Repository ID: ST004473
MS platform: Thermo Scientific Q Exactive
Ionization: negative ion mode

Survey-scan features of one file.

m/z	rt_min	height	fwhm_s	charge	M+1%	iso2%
194.947	1.10	2.2e5	1	-	-	-
120.035	1.10	1.3e6	2	-	-	-
150.002	1.10	8.3e5	3	1	9	-
169.087	1.10	8.1e5	3	-	-	-
185.118	1.10	4.2e5	3	-	-	-
213.150	1.10	3.9e5	2	-	-	-
131.035	1.10	3.8e5	2	-	-	-
88.988	1.10	3.7e5	2	-	-	-
121.073	1.10	3.5e5	3	-	-	-
165.041	1.10	2.8e5	3	-	-	-
125.097	1.10	2.5e5	3	-	-	-
303.233	1.10	2.4e5	2	-	-	-
145.087	1.10	2.3e5	3	-	-	-
183.103	1.10	2.2e5	3	-	-	-
130.957	1.10	2.2e5	2	-	-	-
103.004	1.10	2.1e5	2	-	-	-
132.868	1.11	1.5e6	2	-	-	-
195.811	1.11	1.4e6	2	-	-	-
134.865	1.11	9.6e5	2	-	-	-
199.805	1.11	7.9e5	2	-	-	-
191.020	1.11	7.5e5	2	-	-	-
128.045	1.11	6.7e5	3	-	-	-
137.024	1.11	6.4e5	3	-	-	-
123.009	1.11	5.2e5	3	-	-	-
112.041	1.11	4.6e5	3	-	-	-
232.975	1.11	4.5e5	1	-	-	-
115.050	1.11	3.8e5	1	-	-	-
158.847	1.11	3.8e5	1	-	-	-
120.987	1.11	3.8e5	3	-	-	-
166.984	1.11	3.5e5	2	-	-	-
114.066	1.11	3.0e5	1	-	-	-
291.028	1.11	2.4e5	2	-	-	-
114.936	1.32	2.3e5	33	-	-	-
179.038	1.40	6.4e5	9	-	-	-
179.038	1.48	6.2e5	2	-	-	-
179.038	1.50	5.8e5	1	-	-	-
179.038	1.53	6.0e5	2	-	-	-
179.038	1.57	6.0e5	6	-	-	-
179.038	1.70	4.5e5	4	-	-	-
179.038	1.77	3.8e5	2	-	-	-
